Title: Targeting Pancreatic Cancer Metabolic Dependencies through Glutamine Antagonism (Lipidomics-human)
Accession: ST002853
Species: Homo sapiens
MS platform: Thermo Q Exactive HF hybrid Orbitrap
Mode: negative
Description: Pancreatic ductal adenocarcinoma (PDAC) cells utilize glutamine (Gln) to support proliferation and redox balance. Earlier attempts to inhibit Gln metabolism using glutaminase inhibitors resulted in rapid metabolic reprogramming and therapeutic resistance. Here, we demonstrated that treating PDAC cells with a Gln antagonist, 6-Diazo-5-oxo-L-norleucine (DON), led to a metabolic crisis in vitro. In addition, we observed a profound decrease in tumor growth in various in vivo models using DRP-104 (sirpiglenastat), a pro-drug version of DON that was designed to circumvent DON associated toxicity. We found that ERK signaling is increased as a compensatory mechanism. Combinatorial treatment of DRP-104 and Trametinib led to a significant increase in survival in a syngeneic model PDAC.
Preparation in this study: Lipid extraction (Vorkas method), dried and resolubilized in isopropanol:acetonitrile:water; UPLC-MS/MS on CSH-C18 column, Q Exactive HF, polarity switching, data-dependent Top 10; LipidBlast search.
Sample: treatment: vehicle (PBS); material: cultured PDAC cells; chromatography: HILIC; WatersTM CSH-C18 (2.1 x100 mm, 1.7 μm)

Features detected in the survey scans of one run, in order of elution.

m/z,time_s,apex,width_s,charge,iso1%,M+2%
141.9645,1480,2.1e4,7,-,-,-
160.9353,1480,1.8e4,17,-,-,-
77.7750,1482,7.0e4,6,-,-,-
77.7527,1482,6.6e4,10,-,-,-
94.9960,1482,5.0e4,30,-,-,-
114.9348,1482,4.3e4,21,-,-,-
91.0363,1482,3.5e4,32,-,-,-
101.9798,1482,2.2e4,13,-,-,-
735.7453,1482,1.9e4,14,-,-,-
310.8762,1483,3.6e4,27,-,-,-
515.8296,1483,3.0e4,28,-,-,-
485.8505,1483,2.5e4,10,-,-,-
263.9099,1483,2.1e4,15,-,-,-
100.9656,1484,6.5e4,20,-,-,-
140.9461,1484,5.2e4,11,-,-,-
77.7871,1484,5.2e4,7,-,-,-
118.9406,1484,4.9e4,19,-,-,-
503.8218,1484,4.4e4,41,-,-,-
368.8813,1484,3.6e4,11,-,-,-
166.9167,1484,3.4e4,7,-,-,-
112.9844,1484,3.0e4,10,-,-,-
91.0048,1484,2.9e4,35,-,-,-
240.9489,1484,2.6e4,33,-,-,-
791.7359,1484,2.1e4,10,-,-,-
180.9252,1484,2.0e4,12,-,-,-
77.7984,1484,1.9e4,7,-,-,-
101.0025,1485,7.9e4,13,-,-,-
283.9055,1485,6.0e4,21,-,-,-
77.7515,1485,5.7e4,5,-,-,-
77.7737,1485,4.7e4,5,-,-,-
281.2476,1485,3.9e4,47,-,-,-
556.8032,1485,3.8e4,14,-,-,-
128.0339,1485,2.9e4,12,-,-,-
77.7794,1485,2.9e4,16,-,-,-
233.1536,1485,2.4e4,43,-,-,-
158.9430,1485,2.2e4,18,-,-,-
121.5074,1487,9.0e4,10,-,-,-
401.0104,1487,7.4e4,11,-,-,-
312.9006,1487,7.3e4,21,-,-,-
486.0247,1487,6.6e4,8,-,-,-
141.0067,1487,6.4e4,27,-,-,-
121.4864,1487,4.3e4,22,-,-,-
77.7631,1487,3.4e4,19,-,-,-
77.7561,1487,3.2e4,23,-,-,-
248.9262,1487,3.2e4,33,-,-,-
236.9270,1487,3.1e4,21,-,-,-
121.5337,1487,3.0e4,21,-,-,-
77.7553,1487,2.8e4,19,-,-,-
77.7419,1487,2.8e4,11,-,-,-
220.1778,1487,2.7e4,24,-,-,-
121.4645,1487,2.7e4,15,-,-,-
121.4396,1487,2.6e4,22,-,-,-
121.4915,1487,2.6e4,11,-,-,-
606.7775,1487,2.5e4,31,-,-,-
207.0023,1487,2.3e4,17,-,-,-
121.5413,1487,2.3e4,15,-,-,-
77.7382,1487,1.9e4,26,-,-,-
614.7986,1487,1.8e4,9,-,-,-
77.7743,1488,1.1e5,16,-,-,-
400.7197,1488,7.2e4,16,-,-,-
162.9838,1488,4.1e4,21,-,-,-
296.9180,1488,3.8e4,22,-,-,-
350.8689,1488,3.7e4,13,-,-,-
485.8432,1488,3.4e4,20,-,-,-
84.9893,1488,3.4e4,23,-,-,-
224.9145,1488,3.4e4,22,-,-,-
121.5178,1488,3.2e4,19,-,-,-
134.0456,1488,2.3e4,27,-,-,-
77.7980,1488,2.3e4,6,-,-,-
420.8622,1488,2.2e4,25,-,-,-
162.9320,1488,2.1e4,27,-,-,-
77.7809,1488,2.0e4,28,-,-,-
260.9420,1488,1.9e4,23,-,-,-
718.7566,1490,1.1e5,15,-,-,-
401.0136,1490,1.0e5,17,-,-,-
77.7408,1490,8.7e4,6,-,-,-
250.9197,1490,8.2e4,18,-,-,-
121.4601,1490,8.1e4,13,-,-,-
101.0028,1490,7.9e4,16,-,-,-
665.7752,1490,7.2e4,17,-,-,-
185.9748,1490,6.2e4,17,-,-,-
77.7846,1490,6.2e4,15,-,-,-
141.0074,1490,5.4e4,17,-,-,-
77.7633,1490,5.2e4,17,-,-,-
354.8911,1490,5.1e4,16,-,-,-
526.8260,1490,4.6e4,8,-,-,-
77.7846,1490,3.9e4,14,-,-,-
121.5513,1490,3.8e4,12,-,-,-
93.0175,1490,3.2e4,68,-,-,-
540.8053,1490,3.0e4,19,-,-,-
91.0053,1490,3.0e4,32,-,-,-
91.0366,1490,2.9e4,33,-,-,-
77.7699,1490,2.6e4,25,-,-,-
398.3593,1490,2.4e4,7,-,-,-
458.8567,1490,2.4e4,16,-,-,-
264.8980,1490,2.1e4,12,-,-,-
77.7906,1490,1.9e4,21,-,-,-
559.8117,1491,1.2e5,16,-,-,-
258.9081,1491,1.2e5,22,-,-,-
453.8478,1491,1.1e5,13,-,-,-
286.9213,1491,1.1e5,26,-,-,-
77.7755,1491,1.0e5,10,-,-,-
486.0159,1491,9.7e4,17,-,-,-
303.9016,1491,9.0e4,20,-,-,-
336.8874,1491,8.4e4,13,-,-,-
352.8929,1491,7.5e4,23,-,-,-
632.7898,1491,7.2e4,18,-,-,-
579.8082,1491,6.8e4,23,-,-,-
418.8639,1491,6.7e4,21,-,-,-
107.9327,1491,6.2e4,35,-,-,-
77.7536,1491,6.1e4,7,-,-,-
220.9011,1491,5.2e4,24,-,-,-
100.0001,1491,5.2e4,7,-,-,-
94.9960,1491,5.1e4,18,-,-,-
523.8177,1491,4.9e4,41,-,-,-
295.4042,1491,4.9e4,17,-,-,-
166.9957,1491,4.7e4,17,-,-,-
409.8656,1491,4.4e4,19,-,-,-
738.7525,1491,4.4e4,15,-,-,-
495.8324,1491,4.3e4,11,-,-,-
77.7393,1491,4.3e4,11,-,-,-
77.7295,1491,3.9e4,20,-,-,-
486.1973,1491,3.9e4,11,-,-,-
121.5155,1491,3.5e4,17,-,-,-
609.7862,1491,3.5e4,30,-,-,-
345.3776,1491,3.4e4,20,-,-,-
312.3918,1491,3.2e4,19,-,-,-
82.9723,1491,3.0e4,21,-,-,-
77.7649,1491,3.0e4,10,-,-,-
224.9053,1491,2.9e4,27,-,-,-
223.9175,1491,2.5e4,21,-,-,-
230.9460,1491,2.4e4,17,-,-,-
662.7675,1491,2.4e4,37,-,-,-
384.8679,1491,2.2e4,14,-,-,-
402.8813,1491,1.9e4,17,-,-,-
789.3997,1491,1.9e4,9,-,-,-
456.8328,1491,1.8e4,16,-,-,-
401.3675,1492,1.1e5,16,-,-,-
256.9257,1492,8.5e4,18,-,-,-
121.4613,1492,8.2e4,5,-,-,-
685.7713,1492,8.0e4,15,-,-,-
242.9441,1492,5.8e4,17,-,-,-
356.8847,1492,4.8e4,16,-,-,-
121.5292,1492,4.4e4,8,-,-,-
124.0002,1492,4.3e4,9,-,-,-
484.8484,1492,4.2e4,18,-,-,-
331.8858,1492,3.9e4,15,-,-,-
220.9497,1492,3.9e4,23,-,-,-
387.8772,1492,3.7e4,13,-,-,-
771.7402,1492,3.7e4,24,-,-,-
150.9615,1492,3.7e4,20,-,-,-
77.7690,1492,3.6e4,4,-,-,-
77.7784,1492,3.6e4,17,-,-,-
121.5385,1492,3.6e4,13,-,-,-
286.8728,1492,3.5e4,29,-,-,-
576.8002,1492,3.4e4,35,-,-,-
335.3963,1492,3.4e4,16,-,-,-
178.9329,1492,3.1e4,18,-,-,-
77.7827,1492,2.7e4,14,-,-,-
130.0858,1492,2.7e4,46,-,-,-
121.4879,1492,2.6e4,18,-,-,-
77.7571,1492,2.3e4,9,-,-,-
121.5196,1492,2.3e4,20,-,-,-
77.7365,1492,2.3e4,17,-,-,-
844.7178,1492,2.3e4,20,-,-,-
77.7967,1492,2.2e4,23,-,-,-
121.5719,1492,2.0e4,7,-,-,-
77.7460,1492,1.9e4,25,-,-,-
239.9283,1492,1.9e4,23,-,-,-
121.5042,1494,1.2e5,10,-,-,-
82.9734,1494,1.1e5,20,-,-,-
334.7822,1494,8.9e4,19,-,-,-
356.8827,1494,8.7e4,16,-,-,-
294.8092,1494,7.9e4,19,-,-,-
77.7860,1494,7.7e4,4,-,-,-
268.8423,1494,7.5e4,19,-,-,-
121.5502,1494,7.5e4,14,-,-,-
77.7417,1494,5.5e4,8,-,-,-
246.9412,1494,4.8e4,20,-,-,-
326.8654,1494,4.5e4,7,-,-,-
77.7710,1494,4.2e4,16,-,-,-
77.7801,1494,4.1e4,12,-,-,-
121.5205,1494,4.0e4,10,-,-,-
228.1117,1494,3.8e4,18,-,-,-
229.7548,1494,3.8e4,18,-,-,-
121.4763,1494,3.8e4,8,-,-,-
77.7289,1494,3.7e4,16,-,-,-
365.3740,1494,3.7e4,16,-,-,-
121.4378,1494,3.4e4,13,-,-,-
121.5120,1494,3.3e4,15,-,-,-
93.4785,1494,3.2e4,17,-,-,-
77.7769,1494,3.2e4,16,-,-,-
77.7488,1494,3.1e4,12,-,-,-
77.7868,1494,3.0e4,30,-,-,-
486.1923,1494,3.0e4,15,-,-,-
161.9507,1494,3.0e4,20,-,-,-
224.8970,1494,2.6e4,28,-,-,-
77.7483,1494,2.6e4,16,-,-,-
77.7670,1494,2.6e4,14,-,-,-
119.9419,1494,2.5e4,47,-,-,-
